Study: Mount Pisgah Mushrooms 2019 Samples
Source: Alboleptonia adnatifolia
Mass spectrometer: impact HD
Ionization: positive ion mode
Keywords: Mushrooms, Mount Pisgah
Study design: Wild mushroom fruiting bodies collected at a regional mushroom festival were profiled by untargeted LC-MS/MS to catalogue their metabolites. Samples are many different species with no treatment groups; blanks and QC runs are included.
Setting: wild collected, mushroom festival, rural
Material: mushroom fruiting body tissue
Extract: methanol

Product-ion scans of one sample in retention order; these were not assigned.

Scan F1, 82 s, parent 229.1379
70.0322 41
84.0496 21
86.0657 58
109.0474 23
110.0524 23
116.0435 100
127.0072 23
134.0478 13
168.0381 64
183.0629 25

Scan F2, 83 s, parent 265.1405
72.0478 19
84.9974 5
86.0658 4
103.0252 10
110.0436 4
116.0431 5
120.0539 100
121.0583 8
136.0372 8
166.0639 7

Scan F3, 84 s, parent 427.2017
124.0496 39
138.0667 24
152.0839 25
162.0692 100
163.0535 51
180.0813 99
230.1227 25
291.1213 54
309.1327 26
327.1447 58

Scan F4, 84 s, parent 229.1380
70.0320 65
86.0655 53
109.0467 35
110.0557 37
116.0435 100
127.0072 51
129.0777 17
134.0461 19
168.0372 85
183.0632 60

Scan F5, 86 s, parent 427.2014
124.0496 45
138.0666 28
150.0680 21
152.0837 24
162.0691 98
163.0535 57
180.0811 100
291.1214 55
309.1327 31
327.1443 57

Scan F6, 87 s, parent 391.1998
116.0434 10
150.0679 18
164.0851 15
212.1103 19
216.1055 19
230.1222 100
231.1258 12
307.1537 38
309.1695 28
355.1771 29

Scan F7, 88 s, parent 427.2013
124.0494 43
138.0666 28
150.0679 23
152.0836 25
162.0690 100
163.0534 60
180.0812 98
291.1211 56
309.1324 31
327.1444 62

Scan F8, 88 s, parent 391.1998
116.0432 10
150.0680 13
164.0849 15
212.1102 17
216.1055 13
230.1223 100
231.1251 12
307.1536 39
309.1690 20
355.1770 31

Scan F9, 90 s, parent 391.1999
116.0432 9
150.0682 10
164.0852 14
212.1104 19
216.1053 11
230.1222 100
231.1255 12
307.1535 39
309.1691 16
355.1768 31

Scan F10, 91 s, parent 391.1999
116.0434 10
150.0682 8
164.0850 14
212.1103 18
216.1055 9
230.1221 100
231.1255 11
307.1534 38
309.1690 12
355.1770 29

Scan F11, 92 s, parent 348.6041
109.0474 13
110.0546 8
168.0376 93
169.0438 32
170.0514 11
182.0540 28
183.0621 100
184.0678 19
185.0773 21
245.0591 16

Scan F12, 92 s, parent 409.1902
120.0539 46
124.0492 45
136.0532 32
138.0665 99
152.0828 29
162.0691 100
163.0533 57
180.0809 76
185.0776 23
291.1221 32

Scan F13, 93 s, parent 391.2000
116.0436 10
164.0848 14
212.1102 17
216.1055 7
230.1222 100
231.1256 11
307.1534 36
308.1566 7
309.1684 9
355.1769 29

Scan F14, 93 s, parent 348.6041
109.0483 12
168.0372 98
169.0444 38
170.0521 11
182.0539 29
183.0622 100
184.0677 19
185.0784 26
245.0591 23
304.1362 11

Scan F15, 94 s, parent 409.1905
120.0539 35
124.0495 33
129.0777 23
138.0668 86
145.0404 21
152.0849 27
162.0691 100
163.0529 43
180.0816 81
291.1199 25

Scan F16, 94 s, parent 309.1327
103.0254 19
110.0431 35
120.0546 18
129.0766 17
131.0236 20
138.0666 26
145.0403 15
156.0526 15
204.0833 100
250.0922 79

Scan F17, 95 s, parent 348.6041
109.0478 18
125.9992 10
168.0373 100
169.0442 32
182.0543 34
183.0624 100
184.0681 21
185.0777 40
245.0585 30
304.1361 18

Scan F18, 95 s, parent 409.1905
84.0123 20
120.0540 31
124.0506 22
130.0242 21
136.0506 19
138.0665 59
162.0691 100
163.0528 40
180.0806 69
291.1209 25

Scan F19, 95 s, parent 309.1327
110.0428 41
120.0539 29
129.0760 24
138.0669 39
145.0413 29
162.0681 32
168.0383 22
189.0543 19
204.0839 100
250.0915 80

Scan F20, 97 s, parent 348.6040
109.0477 14
168.0374 92
169.0445 31
170.0513 11
182.0540 25
183.0623 100
184.0683 20
185.0772 49
245.0590 49
304.1367 26

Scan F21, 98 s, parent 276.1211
118.0382 9
132.0546 9
144.0565 18
146.0364 68
159.0686 13
168.0371 13
170.0394 8
183.0618 7
188.0507 100
189.0540 13

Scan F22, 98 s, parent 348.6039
109.0473 14
127.0065 13
168.0373 87
169.0438 29
182.0538 30
183.0623 100
184.0670 18
185.0775 61
245.0583 64
304.1356 31

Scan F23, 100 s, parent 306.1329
129.0773 5
130.0388 6
138.0668 6
144.0569 14
146.0364 31
159.0690 10
170.0382 6
188.0507 100
189.0544 10
205.0771 8

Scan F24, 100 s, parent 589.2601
163.0540 59
164.0493 44
180.0813 100
208.0424 42
361.1668 48
373.1658 43
391.1772 42
435.1736 40
471.1905 48
489.2065 41

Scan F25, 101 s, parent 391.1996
86.0650 6
116.0435 9
164.0846 13
194.0978 7
212.1102 18
230.1223 100
231.1251 12
307.1534 36
355.1765 30
373.1883 7

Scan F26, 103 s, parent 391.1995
116.0433 9
164.0850 12
194.0985 6
212.1102 16
230.1221 100
231.1259 13
248.1335 8
307.1536 40
308.1572 7
355.1772 28

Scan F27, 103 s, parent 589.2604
162.0691 48
163.0537 77
164.0490 53
180.0811 100
208.0431 55
361.1648 57
435.1724 43
453.1824 49
471.1921 72
489.2036 53

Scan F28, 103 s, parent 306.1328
86.0648 5
130.0382 5
132.0560 7
138.0669 6
144.0570 15
146.0360 35
159.0690 11
188.0506 100
189.0543 10
205.0785 8

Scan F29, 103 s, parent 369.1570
124.0496 31
130.0246 31
138.0670 55
145.0407 100
147.0559 28
152.0845 33
162.0693 51
163.0535 46
165.0695 19
180.0815 48

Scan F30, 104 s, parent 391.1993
116.0431 9
164.0844 14
212.1110 16
229.1380 6
230.1220 100
231.1250 11
307.1540 33
308.1580 8
355.1766 24
373.1868 7

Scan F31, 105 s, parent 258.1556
70.0315 13
84.0488 21
84.9969 100
110.0439 17
129.0763 19
144.0777 10
168.0359 11
170.0382 9
199.0776 13
258.1532 10

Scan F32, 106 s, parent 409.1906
138.0666 22
162.0692 23
164.0850 43
180.0814 20
196.1140 23
212.1098 36
230.1225 100
323.1856 70
353.1976 16
371.2096 28

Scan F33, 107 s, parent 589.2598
162.0692 49
163.0529 56
164.0497 44
180.0807 100
208.0413 40
361.1670 54
391.1778 43
435.1700 38
453.1798 42
471.1907 53

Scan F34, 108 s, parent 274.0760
109.0479 21
110.0551 14
167.0286 6
168.0371 100
169.0415 13
182.0543 8
183.0620 93
184.0660 11
229.0372 12
274.0770 8

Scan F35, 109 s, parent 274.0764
109.0481 20
110.0550 13
167.0278 6
168.0373 100
169.0422 14
182.0542 10
183.0623 97
184.0654 11
229.0372 11
274.0802 7

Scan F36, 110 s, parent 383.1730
110.0429 22
138.0657 27
146.0359 51
149.0723 17
162.0690 36
174.0335 24
177.0705 100
192.0461 18
194.0978 20
281.1179 15

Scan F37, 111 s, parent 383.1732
110.0427 28
138.0669 31
146.0358 46
162.0691 36
163.0536 14
174.0334 28
177.0704 100
178.0714 16
192.0445 19
281.1178 16

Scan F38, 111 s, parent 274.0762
109.0483 19
110.0550 15
137.9992 7
168.0370 100
169.0413 14
170.0361 7
182.0538 8
183.0618 91
184.0654 11
229.0373 10

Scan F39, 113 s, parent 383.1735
138.0666 25
145.0410 13
146.0363 54
149.0725 17
162.0694 36
163.0555 13
174.0331 26
177.0706 100
178.0722 15
194.0975 15

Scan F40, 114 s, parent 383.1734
110.0430 14
138.0668 29
146.0364 62
149.0723 14
162.0695 39
174.0337 29
177.0701 100
178.0715 15
192.0463 15
291.1222 13

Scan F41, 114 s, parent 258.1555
84.0494 10
84.9973 100
85.9999 5
86.0656 7
110.0433 4
129.0766 11
144.0772 8
199.0765 9
211.0694 6
258.1557 11

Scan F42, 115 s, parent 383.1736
136.0510 12
138.0673 34
146.0363 67
149.0734 15
162.0691 42
174.0342 25
177.0701 100
178.0723 16
192.0457 13
194.0978 14

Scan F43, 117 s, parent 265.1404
70.0318 3
72.0474 27
84.9967 4
103.0251 8
116.0432 15
120.0540 100
121.0571 8
136.0370 2
166.0639 9

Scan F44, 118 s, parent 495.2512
96.9989 28
130.0246 27
136.0503 24
168.1169 48
186.1290 57
194.0614 30
208.0418 100
238.0545 44
256.0673 26
411.2059 48

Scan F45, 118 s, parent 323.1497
86.0658 23
110.0437 32
120.0543 27
129.0768 32
149.0728 24
162.0690 22
163.0529 22
168.0365 21
177.0702 100
291.1214 22

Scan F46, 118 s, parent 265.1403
70.0318 4
72.0475 30
84.9972 5
103.0255 10
116.0435 14
120.0539 100
121.0577 9
136.0371 2
166.0643 9

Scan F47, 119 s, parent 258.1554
84.0492 6
84.9973 100
86.0006 7
129.0765 5
144.0776 9
182.0641 5
195.0715 4
199.0776 11
211.0690 5
258.1552 11

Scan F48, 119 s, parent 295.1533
84.0494 4
86.0652 5
91.0243 15
110.0439 5
119.0223 20
120.0546 6
129.0775 5
136.0506 100
137.0531 7
168.0368 6

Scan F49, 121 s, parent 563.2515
86.0656 14
138.0676 12
162.0696 20
163.0528 12
177.0704 100
180.0816 15
194.0986 20
216.0814 14
225.1077 22
243.1188 15

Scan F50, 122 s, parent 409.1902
124.0497 33
138.0666 72
162.0691 75
163.0532 41
164.0847 61
180.0811 66
212.1102 41
230.1223 100
323.1859 96
371.2086 27

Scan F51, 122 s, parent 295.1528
91.0233 16
110.0434 7
119.0221 20
120.0544 5
129.0764 6
136.0505 100
137.0544 7
168.0370 14
183.0616 8
198.0135 6

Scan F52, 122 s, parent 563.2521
86.0659 15
150.0664 12
162.0691 18
163.0542 14
176.0856 12
177.0701 100
178.0741 15
194.0982 29
225.1062 17
243.1173 12

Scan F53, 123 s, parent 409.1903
124.0496 37
138.0668 85
162.0691 100
163.0535 53
164.0848 52
180.0815 92
212.1100 42
230.1225 89
291.1212 32
323.1858 87

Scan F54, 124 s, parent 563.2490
86.0647 14
138.0663 14
150.0667 11
162.0692 24
163.0544 12
164.0488 10
177.0705 100
178.0730 13
194.0983 25
225.1053 11

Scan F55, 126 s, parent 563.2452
138.0664 11
150.0669 16
162.0694 22
163.0535 16
176.0859 12
177.0703 100
178.0730 14
180.0814 14
194.0980 26
291.1184 11

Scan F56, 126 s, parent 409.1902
124.0492 44
138.0665 91
152.0837 24
162.0692 100
163.0533 44
164.0844 24
180.0813 78
230.1223 40
291.1213 29
323.1854 33

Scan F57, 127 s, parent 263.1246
70.0317 6
84.9974 5
93.0396 2
103.0253 12
116.0434 24
120.0540 100
121.0572 8

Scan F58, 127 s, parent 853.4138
162.0690 24
180.0814 69
291.1222 41
309.1333 70
310.1353 12
327.1444 100
328.1492 17
409.1902 86
410.1934 19
427.2020 48

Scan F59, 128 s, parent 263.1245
70.0317 7
84.9975 3
103.0257 12
116.0433 24
120.0540 100
121.0578 9

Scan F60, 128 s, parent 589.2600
162.0692 47
163.0536 61
164.0496 43
180.0812 100
208.0417 45
361.1664 49
435.1708 37
453.1818 46
471.1932 49
489.2051 38

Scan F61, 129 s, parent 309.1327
110.0437 22
120.0544 19
124.0498 24
129.0765 35
138.0664 100
162.0693 32
163.0529 36
168.0381 25
180.0804 29
183.0616 23

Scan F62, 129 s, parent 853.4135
162.0694 23
180.0813 65
291.1219 40
309.1327 63
310.1361 11
327.1445 100
328.1469 15
409.1904 75
410.1931 18
427.2017 45

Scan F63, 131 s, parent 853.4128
162.0691 26
180.0814 72
291.1215 42
309.1330 67
310.1363 12
327.1443 100
328.1479 17
409.1906 84
410.1939 19
427.2012 50

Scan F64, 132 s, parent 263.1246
70.0315 6
103.0256 12
116.0435 24
120.0540 100
121.0576 8

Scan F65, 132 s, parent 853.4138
162.0689 25
180.0811 71
280.1410 11
291.1218 40
309.1330 66
327.1447 100
328.1485 18
409.1902 80
410.1931 20
427.2014 48

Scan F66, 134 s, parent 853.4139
162.0687 23
180.0815 70
291.1219 40
309.1330 65
310.1365 12
327.1447 100
328.1484 17
409.1904 81
410.1943 19
427.2013 52

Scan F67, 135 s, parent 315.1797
70.0318 20
84.0491 20
86.0656 17
110.0439 23
129.0767 32
154.1359 12
159.0900 37
168.0378 28
168.1165 100
183.0620 17

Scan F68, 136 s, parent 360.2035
72.0475 21
86.0653 23
102.0259 29
110.0435 21
138.0666 21
156.0791 29
183.0923 100
185.0790 22
201.1045 92
209.0925 27

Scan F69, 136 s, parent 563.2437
133.0396 11
138.0671 12
150.0681 9
162.0690 30
163.0535 15
177.0703 100
178.0733 11
180.0815 13
194.0986 25
291.1208 15

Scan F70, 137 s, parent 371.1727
84.0129 8
108.0531 15
110.0431 12
127.0066 8
130.0246 22
147.0565 100
148.0598 11
164.0852 26
165.0694 15
324.1819 18

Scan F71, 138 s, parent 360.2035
72.0474 27
86.0653 35
102.0261 31
132.0767 21
138.0667 25
156.0794 29
183.0926 96
185.0778 30
201.1045 100
209.0927 45

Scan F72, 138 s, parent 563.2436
133.0391 10
150.0676 12
162.0690 25
163.0535 15
176.0859 11
177.0702 100
178.0734 13
180.0820 11
194.0982 25
291.1205 15

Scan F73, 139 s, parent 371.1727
84.0136 8
108.0524 17
110.0431 10
119.0592 8
129.0767 9
130.0245 20
147.0565 100
148.0594 10
164.0848 29
165.0690 13

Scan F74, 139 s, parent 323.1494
84.0138 21
84.0493 21
110.0445 28
120.0542 27
129.0768 34
162.0690 34
163.0526 25
168.0370 55
177.0701 100
183.0619 48

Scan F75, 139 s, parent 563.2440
133.0391 11
138.0666 10
162.0688 26
163.0537 12
176.0866 11
177.0701 100
178.0731 13
180.0809 10
194.0978 26
291.1212 14

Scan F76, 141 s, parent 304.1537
72.0479 12
86.0653 13
109.0471 11
144.0562 14
146.0360 34
159.0692 27
168.0376 52
183.0625 34
188.0507 100
189.0532 10

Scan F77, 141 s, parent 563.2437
138.0664 12
150.0680 12
162.0691 28
163.0536 13
176.0858 12
177.0701 100
178.0726 13
185.0775 13
194.0981 26
291.1207 16

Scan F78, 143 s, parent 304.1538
72.0477 9
86.0655 10
144.0566 10
146.0362 35
159.0696 21
168.0373 12
183.0625 9
188.0509 100
189.0540 9
205.0784 9

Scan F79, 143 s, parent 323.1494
84.0493 23
110.0434 20
129.0768 40
138.0662 26
162.0694 26
163.0527 26
164.0848 25
168.0377 54
177.0704 100
183.0616 34

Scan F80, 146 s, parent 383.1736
94.0352 17
120.0178 13
136.0510 18
138.0664 23
146.0361 100
149.0722 13
162.0691 26
174.0336 50
177.0703 74
192.0458 22

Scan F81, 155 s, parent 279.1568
69.0365 8
86.0654 100
87.0693 6
120.0540 65
121.0572 6
166.0642 12
168.0372 6
177.0709 5
183.0627 5
279.1555 3

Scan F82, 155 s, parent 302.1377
114.0276 9
116.0437 7
130.0396 14
132.0557 36
142.0413 8
144.0567 10
159.0692 100
160.0721 10
170.0387 20
285.1100 4

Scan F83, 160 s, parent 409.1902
86.0656 44
124.0494 45
138.0668 90
145.0408 43
162.0694 100
163.0531 57
168.0372 39
180.0814 96
183.0624 65
184.0687 40

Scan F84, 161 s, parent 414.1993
86.0656 12
127.0066 41
159.0902 18
185.0781 30
293.1197 34
311.1313 100
312.1345 18
370.2075 63
371.2108 12
372.2203 12

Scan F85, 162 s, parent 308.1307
70.0313 4
86.0654 5
109.0481 13
110.0546 8
120.0540 11
138.0668 4
168.0372 83
169.0428 13
183.0622 100
184.0668 15

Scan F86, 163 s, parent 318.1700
86.0654 30
118.0383 3
132.0554 4
144.0569 8
146.0362 31
159.0691 11
170.0392 4
188.0508 100
189.0544 11
205.0788 11

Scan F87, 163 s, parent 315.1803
84.0132 16
86.0654 36
120.0538 12
130.0244 12
146.0364 39
150.1042 14
159.0688 11
168.1165 34
188.0508 100
205.0784 9

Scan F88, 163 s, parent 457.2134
86.0654 38
138.0667 62
150.0681 33
162.0691 84
177.0704 92
194.0983 59
198.0141 54
291.1215 56
353.1443 100
412.2200 30

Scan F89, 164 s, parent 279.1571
86.0655 47
87.0690 2
103.0254 8
120.0542 100
121.0576 8
131.0243 2
166.0648 12

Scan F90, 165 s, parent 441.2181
124.0495 30
138.0667 48
152.0841 29
162.0693 100
163.0537 40
180.0815 93
194.0985 20
291.1217 66
309.1335 25
341.1613 43

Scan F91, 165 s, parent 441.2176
124.0495 33
138.0668 42
152.0839 30
162.0692 100
163.0535 39
180.0813 95
274.0946 15
291.1216 73
309.1332 26
341.1609 45

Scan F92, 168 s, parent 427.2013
124.0495 36
138.0668 47
150.0678 28
162.0690 100
163.0533 54
177.0701 32
180.0812 82
291.1212 58
309.1331 27
327.1446 39

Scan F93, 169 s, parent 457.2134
86.0654 31
138.0669 66
150.0684 30
162.0692 73
177.0703 100
178.0681 34
194.0983 51
200.1205 39
245.1131 29
291.1218 47

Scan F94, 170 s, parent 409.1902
120.0544 21
124.0495 48
130.0244 24
138.0668 89
145.0409 84
152.0838 33
162.0692 100
163.0535 72
180.0813 88
291.1215 23

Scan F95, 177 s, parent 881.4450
162.0691 27
177.0701 76
194.0981 35
291.1214 75
323.1493 57
341.1609 100
342.1638 18
423.2062 93
424.2095 23
441.2174 39

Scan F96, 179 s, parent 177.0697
91.0245 52
115.0265 39
119.0224 42
133.0035 38
133.0392 42
146.0482 36
147.0204 100
161.0370 46
162.0452 67
177.0714 45

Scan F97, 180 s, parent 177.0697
91.0239 50
115.0272 38
119.0225 32
121.0380 31
133.0030 40
133.0397 49
147.0205 100
161.0375 43
162.0446 51
177.0705 42

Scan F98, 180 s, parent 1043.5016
177.0704 68
423.2067 11
467.1986 16
485.2097 28
503.2214 20
567.2540 26
585.2647 36
586.2679 12
603.2759 100
604.2792 33

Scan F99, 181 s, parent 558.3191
127.0066 28
145.0193 8
185.0781 79
186.0843 20
230.0802 3
437.2414 5
512.3120 6
514.3280 100
515.3314 32
516.3295 9

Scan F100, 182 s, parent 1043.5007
177.0701 71
449.1860 11
467.1980 17
485.2091 30
503.2205 19
567.2532 28
585.2645 38
586.2682 11
603.2753 100
604.2783 34

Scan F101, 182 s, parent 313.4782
109.0475 22
110.0439 33
168.0374 92
169.0428 15
182.0547 15
183.0619 100
248.0925 15
298.1428 15
306.0728 18
311.1724 15

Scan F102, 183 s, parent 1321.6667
177.0701 17
276.1465 4
291.1214 11
323.1495 36
324.1528 6
341.1613 14
423.2064 100
424.2098 25
441.2176 87
442.2210 20

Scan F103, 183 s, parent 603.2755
150.0682 10
162.0693 12
163.0536 12
164.0491 13
177.0702 100
178.0738 13
194.0983 18
375.1836 10
485.2094 12
503.2208 11

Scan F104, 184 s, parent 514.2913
125.9978 5
127.0064 36
145.0191 6
177.0697 7
185.0780 100
186.0851 48
187.0845 5
470.3000 57
471.3033 15
472.3010 5

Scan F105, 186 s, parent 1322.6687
177.0702 16
291.1213 11
323.1497 35
324.1526 6
341.1614 8
423.2065 100
424.2100 24
425.2127 4
441.2176 59
442.2208 14

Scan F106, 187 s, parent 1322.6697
177.0703 16
291.1219 11
323.1497 35
324.1531 6
341.1614 7
423.2067 100
424.2100 24
425.2129 4
441.2180 51
442.2212 12

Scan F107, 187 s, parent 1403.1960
177.0702 21
291.1218 9
323.1498 32
423.2068 94
424.2098 22
441.2180 46
442.2213 12
585.2651 15
603.2760 100
604.2785 31

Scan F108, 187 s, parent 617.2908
138.0667 13
144.0419 14
162.0693 16
177.0702 100
178.0731 11
194.0984 34
222.0589 16
252.0722 15
270.0848 15
481.2131 10

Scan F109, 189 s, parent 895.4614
162.0693 30
177.0703 94
194.0983 42
291.1219 88
305.1383 37
323.1498 56
355.1777 100
356.1809 20
423.2065 68
455.2345 23

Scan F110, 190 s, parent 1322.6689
177.0702 16
291.1215 10
323.1494 34
324.1524 6
423.2065 100
424.2099 24
425.2125 4
441.2174 37
442.2209 9
881.4438 4

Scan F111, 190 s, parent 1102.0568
177.0701 26
194.0981 6
276.1460 6
291.1213 18
323.1493 39
324.1525 7
341.1613 6
423.2062 100
424.2096 24
441.2172 21

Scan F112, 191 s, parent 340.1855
110.0432 16
125.9985 18
138.0665 12
162.0692 14
163.0533 9
185.0780 100
186.0826 13
194.0983 9
295.1860 22
318.1899 10

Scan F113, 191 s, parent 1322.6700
177.0702 19
276.1459 5
291.1212 12
323.1496 36
324.1525 7
423.2066 100
424.2097 25
425.2118 4
441.2178 25
442.2213 7

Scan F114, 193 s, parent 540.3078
127.0065 16
145.0191 4
185.0781 7
419.2300 7
437.2416 93
438.2446 26
439.2432 7
496.3169 100
497.3200 29
498.3187 9

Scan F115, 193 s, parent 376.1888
84.0130 70
110.0433 50
130.0243 100
139.9923 20
145.0366 20
156.0538 75
185.0782 56
186.0830 14
287.1457 19
332.1972 14

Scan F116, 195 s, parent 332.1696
110.0434 31
127.0062 14
139.0080 18
140.0157 100
141.0226 44
167.0293 53
168.0364 17
183.0623 16
185.0779 14
213.0388 14

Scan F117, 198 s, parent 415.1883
84.0132 55
130.0244 100
185.0776 57
186.0849 49
268.1466 37
290.1425 35
293.1999 53
318.1200 53
395.2472 47
413.2581 79

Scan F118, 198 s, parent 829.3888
177.0704 16
185.0786 10
293.2002 24
434.1709 36
700.3480 9
726.3223 22
785.3972 100
786.4009 43
787.3976 20
829.3892 32
